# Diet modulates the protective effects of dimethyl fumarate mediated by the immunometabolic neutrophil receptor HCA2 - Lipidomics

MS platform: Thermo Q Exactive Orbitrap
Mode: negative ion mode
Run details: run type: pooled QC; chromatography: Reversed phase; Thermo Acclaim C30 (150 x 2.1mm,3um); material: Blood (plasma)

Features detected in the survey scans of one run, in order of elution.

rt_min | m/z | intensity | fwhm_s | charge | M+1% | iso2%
11.64 | 792.580 | 1.2e5 | 20 | 1 | 51 | -
11.64 | 908.599 | 7.9e4 | 12 | 1 | 58 | -
11.64 | 656.888 | 6.3e4 | 12 | - | - | -
11.64 | 602.916 | 4.9e4 | 7 | - | - | -
11.64 | 936.597 | 4.7e4 | 14 | - | - | -
11.64 | 534.927 | 3.8e4 | 9 | - | - | -
11.64 | 702.546 | 3.0e4 | 7 | - | - | -
11.67 | 1082.479 | 1.8e5 | 10 | 1 | 61 | -
11.67 | 1150.468 | 1.3e5 | 10 | 1 | 61 | -
11.67 | 879.663 | 1.1e5 | 15 | - | - | -
11.67 | 1528.135 | 1.0e5 | 9 | 1 | 85 | 58
11.67 | 1218.454 | 9.4e4 | 10 | - | - | -
11.67 | 1596.122 | 8.4e4 | 9 | 1 | 119 | -
11.67 | 1664.112 | 8.1e4 | 7 | 1 | 93 | -
11.67 | 1732.097 | 7.7e4 | 9 | 1 | 101 | -
11.67 | 800.501 | 7.6e4 | 7 | - | - | -
11.67 | 1286.441 | 6.8e4 | 7 | - | - | -
11.67 | 827.521 | 6.3e4 | 7 | - | - | -
11.67 | 976.589 | 5.8e4 | 9 | - | - | -
11.67 | 1508.848 | 4.9e4 | 9 | - | - | -
11.67 | 868.491 | 4.7e4 | 7 | - | - | -
11.67 | 1044.578 | 4.2e4 | 7 | - | - | -
11.67 | 452.924 | 4.0e4 | 12 | - | - | -
11.67 | 742.611 | 3.8e4 | 7 | - | - | -
11.70 | 818.538 | 8.0e4 | 12 | - | - | -
11.70 | 780.594 | 6.3e4 | 10 | - | - | -
11.73 | 906.626 | 2.9e5 | 16 | 1 | 64 | -
11.73 | 889.586 | 1.3e5 | 18 | - | - | -
11.73 | 1938.154 | 8.7e4 | 15 | 1 | 110 | -
11.73 | 1578.152 | 8.7e4 | 8 | 1 | 91 | -
11.73 | 1424.512 | 8.0e4 | 23 | 1 | 73 | -
11.73 | 1033.577 | 7.2e4 | 17 | - | - | -
11.73 | 1298.481 | 6.5e4 | 26 | - | - | -
11.73 | 1166.578 | 6.4e4 | 19 | 1 | 72 | -
11.73 | 1714.121 | 6.3e4 | 8 | - | - | -
11.73 | 934.618 | 6.0e4 | 13 | - | - | -
11.73 | 1169.548 | 5.5e4 | 19 | - | - | -
11.73 | 2075.132 | 5.4e4 | 8 | - | - | -
11.73 | 1212.513 | 5.4e4 | 34 | - | - | -
11.73 | 888.472 | 5.3e4 | 12 | - | - | -
11.73 | 1492.496 | 4.8e4 | 23 | - | - | -
11.73 | 1158.533 | 4.3e4 | 25 | - | - | -
11.73 | 1302.551 | 4.0e4 | 21 | - | - | -
11.73 | 788.547 | 3.9e4 | 13 | - | - | -
11.76 | 1220.548 | 3.1e5 | 21 | 1 | 68 | 24
11.76 | 788.583 | 2.4e5 | 15 | 1 | 36 | -
11.76 | 1288.535 | 2.3e5 | 19 | 1 | 56 | 23
11.76 | 894.625 | 1.9e5 | 15 | 1 | 70 | -
11.76 | 1666.205 | 1.7e5 | 15 | 1 | 96 | -
11.76 | 1716.223 | 1.4e5 | 13 | 1 | 119 | 79
11.76 | 1734.194 | 1.4e5 | 15 | 1 | 112 | -
11.76 | 1802.180 | 1.4e5 | 15 | 1 | 118 | -
11.76 | 870.581 | 1.3e5 | 17 | 1 | 69 | -
11.76 | 1778.178 | 1.3e5 | 19 | 1 | 87 | 57
11.76 | 1356.523 | 1.3e5 | 21 | 1 | 58 | 27
11.76 | 1784.208 | 1.2e5 | 13 | 1 | 128 | 79
11.76 | 962.612 | 1.2e5 | 17 | 1 | 51 | -
11.76 | 1852.195 | 1.2e5 | 15 | 1 | 91 | 84
11.76 | 938.568 | 1.1e5 | 17 | 1 | 71 | -
11.76 | 1006.555 | 1.0e5 | 17 | 1 | 70 | 82
11.76 | 814.600 | 1.0e5 | 24 | 1 | 49 | -
11.76 | 897.600 | 9.9e4 | 15 | - | - | -
11.76 | 913.583 | 9.8e4 | 10 | - | - | -
11.76 | 1870.169 | 9.5e4 | 15 | 1 | 121 | -
11.76 | 1914.154 | 9.4e4 | 21 | 1 | 81 | 74
11.76 | 1074.541 | 9.1e4 | 19 | 1 | 66 | 101
11.76 | 1920.183 | 8.9e4 | 13 | 1 | 135 | 69
11.76 | 1098.588 | 8.7e4 | 19 | 1 | 66 | -
11.76 | 1982.141 | 8.5e4 | 22 | 1 | 76 | -
11.76 | 1230.494 | 8.4e4 | 29 | - | - | -
11.76 | 1030.600 | 8.1e4 | 19 | 1 | 53 | -
11.76 | 2050.129 | 7.7e4 | 22 | 1 | 69 | -
11.76 | 1101.560 | 7.5e4 | 17 | - | - | -
11.76 | 1988.168 | 7.1e4 | 14 | 1 | 99 | -
11.76 | 2006.148 | 6.8e4 | 17 | 1 | 115 | -
11.76 | 1090.544 | 6.6e4 | 26 | - | - | -
11.76 | 1234.565 | 6.6e4 | 17 | 1 | 58 | -
11.76 | 1142.523 | 6.4e4 | 19 | 1 | 63 | 97
11.76 | 2143.105 | 5.4e4 | 11 | - | - | -
11.76 | 965.588 | 5.4e4 | 19 | - | - | -
11.76 | 1282.529 | 5.1e4 | 28 | - | - | -
11.76 | 1210.509 | 4.7e4 | 21 | - | - | -
11.76 | 609.342 | 4.7e4 | 23 | - | - | -
11.76 | 1366.471 | 4.6e4 | 26 | - | - | -
11.76 | 1237.535 | 4.2e4 | 17 | - | - | -
11.76 | 2091.126 | 3.6e4 | 17 | - | - | -
11.80 | 1668.217 | 3.2e5 | 14 | 1 | 86 | 49
11.80 | 1760.206 | 2.9e5 | 15 | 1 | 112 | 61
11.80 | 1828.193 | 2.5e5 | 14 | 1 | 96 | 68
11.80 | 1896.178 | 1.8e5 | 15 | 1 | 105 | 66
11.80 | 1094.525 | 1.7e5 | 17 | 1 | 69 | -
11.80 | 886.582 | 1.6e5 | 23 | 1 | 57 | -
11.80 | 758.573 | 1.6e5 | 21 | 1 | 54 | -
11.80 | 1642.203 | 1.6e5 | 15 | 1 | 107 | 45
11.80 | 1964.168 | 1.6e5 | 14 | 1 | 113 | 63
11.80 | 1026.533 | 1.5e5 | 38 | 1 | 76 | -
11.80 | 1162.513 | 1.3e5 | 17 | 1 | 57 | -
11.80 | 1472.885 | 1.3e5 | 13 | 1 | 86 | -
11.80 | 1710.190 | 1.2e5 | 17 | 1 | 113 | 59
11.80 | 880.521 | 1.2e5 | 21 | 1 | 53 | -
